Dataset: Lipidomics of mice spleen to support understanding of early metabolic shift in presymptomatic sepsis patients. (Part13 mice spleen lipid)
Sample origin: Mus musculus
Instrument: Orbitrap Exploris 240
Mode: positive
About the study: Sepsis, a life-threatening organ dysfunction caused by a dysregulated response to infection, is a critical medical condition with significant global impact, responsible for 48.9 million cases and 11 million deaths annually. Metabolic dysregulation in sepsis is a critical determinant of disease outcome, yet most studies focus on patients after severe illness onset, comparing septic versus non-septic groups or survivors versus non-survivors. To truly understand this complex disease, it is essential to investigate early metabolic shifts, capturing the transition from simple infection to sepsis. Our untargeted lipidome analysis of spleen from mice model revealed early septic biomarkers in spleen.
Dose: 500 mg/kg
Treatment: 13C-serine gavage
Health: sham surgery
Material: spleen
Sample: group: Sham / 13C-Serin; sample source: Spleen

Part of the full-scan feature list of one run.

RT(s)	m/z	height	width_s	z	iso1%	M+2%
859	1156.391	2.7e6	4	1	104	96
859	1116.514	1.5e6	3	1	58	-
859	1115.482	1.2e6	3	1	108	-
859	716.640	1.1e6	4	-	-	-
859	355.070	9.9e5	4	-	-	-
859	1147.265	6.9e5	9	-	-	-
859	1253.332	6.1e5	6	-	-	-
859	684.203	4.0e5	6	-	-	-
859	285.010	4.0e5	3	-	-	-
859	1339.384	3.3e5	5	-	-	-
859	279.093	2.8e5	3	-	-	-
859	760.463	2.6e5	100	-	-	-
859	470.369	2.6e5	8	-	-	-
859	549.507	2.7e5	25	-	-	-
859	771.258	2.6e5	3	-	-	-
860	1188.362	2.8e6	4	-	-	-
860	1186.358	2.2e6	4	1	101	-
860	744.593	1.6e6	3	1	58	20
860	1010.324	1.5e6	3	1	86	80
860	749.548	9.3e5	4	-	-	-
860	951.286	8.5e5	3	1	71	-
860	750.555	8.4e5	6	-	-	-
860	950.286	8.1e5	4	-	-	-
860	1159.290	6.8e5	11	-	-	-
860	570.458	3.1e5	11	-	-	-
860	666.687	3.1e5	33	-	-	-
860	1124.239	3.0e5	8	-	-	-
860	1162.279	3.0e5	9	-	-	-
861	1282.301	1.0e6	3	-	-	-
861	1280.303	7.6e5	3	-	-	-
861	1338.384	6.0e5	3	-	-	-
861	727.566	2.9e5	3	1	67	-
861	774.357	6.8e5	3	-	-	-
863	686.585	3.0e6	4	1	53	20
863	707.704	2.3e6	3	1	43	16
863	772.274	1.7e6	4	-	-	-
863	773.275	1.4e6	3	1	76	35
863	1476.241	8.9e5	26	-	-	-
863	870.695	7.3e5	5	1	53	-
863	749.750	3.9e5	3	-	-	-
863	1102.304	3.1e5	9	1	74	-
863	738.598	2.6e5	3	-	-	-
863	1477.243	1.3e6	28	-	-	-
863	1318.232	1.1e6	3	1	94	61
863	693.689	5.2e5	4	1	53	-
863	1281.374	5.2e5	7	1	91	-
863	706.683	2.5e5	3	-	-	-
864	893.245	3.4e6	3	1	83	50
864	1479.242	1.3e6	35	-	-	-
864	656.583	5.6e5	6	1	46	-
864	1310.398	2.8e5	3	-	-	-
865	644.596	3.0e6	4	1	50	17
865	604.603	1.7e6	4	1	52	-
865	695.703	1.5e6	4	1	53	-
865	1233.274	1.0e6	3	1	92	50
865	1178.210	8.4e5	4	1	72	-
865	1232.274	7.3e5	3	-	-	-
865	1176.211	6.9e5	5	-	-	-
865	850.655	5.6e5	3	-	-	-
865	1308.400	5.4e5	7	-	-	-
865	794.687	5.1e5	3	-	-	-
865	1356.252	4.3e5	5	-	-	-
865	660.570	4.3e5	3	-	-	-
865	1306.399	3.5e5	7	-	-	-
865	949.307	3.1e5	3	-	-	-
865	1101.304	3.0e5	5	-	-	-
865	1460.317	2.6e5	6	1	72	-
865	224.128	3.9e5	40	-	-	-
866	1262.356	2.7e6	3	1	108	-
866	1480.241	9.9e5	27	-	-	-
866	1248.332	4.3e5	7	-	-	-
866	526.432	4.0e5	406	-	-	-
866	1482.239	3.4e5	22	-	-	-
867	285.010	7.3e5	3	-	-	-
867	1307.402	5.1e5	7	-	-	-
867	1421.388	4.5e5	3	1	85	-
867	1309.399	4.2e5	7	-	-	-
867	1340.339	3.8e5	5	-	-	-
867	512.416	3.3e5	29	-	-	-
867	558.422	2.7e5	21	-	-	-
867	496.421	2.5e5	20	-	-	-
867	1330.321	2.4e5	8	-	-	-
867	1369.209	3.5e6	3	1	101	66
867	1368.165	2.6e6	3	-	-	-
867	1368.603	2.2e6	4	-	-	-
867	1369.103	1.4e6	3	2	233	-
867	1373.159	1.3e6	3	-	-	-
867	1395.398	1.3e6	4	-	-	-
867	299.062	1.2e6	3	-	-	-
867	359.028	1.1e6	3	1	32	-
867	1373.202	9.7e5	3	-	-	-
867	1373.599	8.9e5	3	-	-	-
867	1353.360	8.6e5	3	1	128	-
867	1112.341	7.6e5	5	1	88	-
867	818.264	5.6e5	4	1	81	-
867	342.103	5.2e5	3	-	-	-
867	342.470	4.1e5	3	-	-	-
867	1084.306	3.9e5	5	1	79	81
867	429.089	3.3e5	3	-	-	-
867	850.249	3.3e5	5	-	-	-
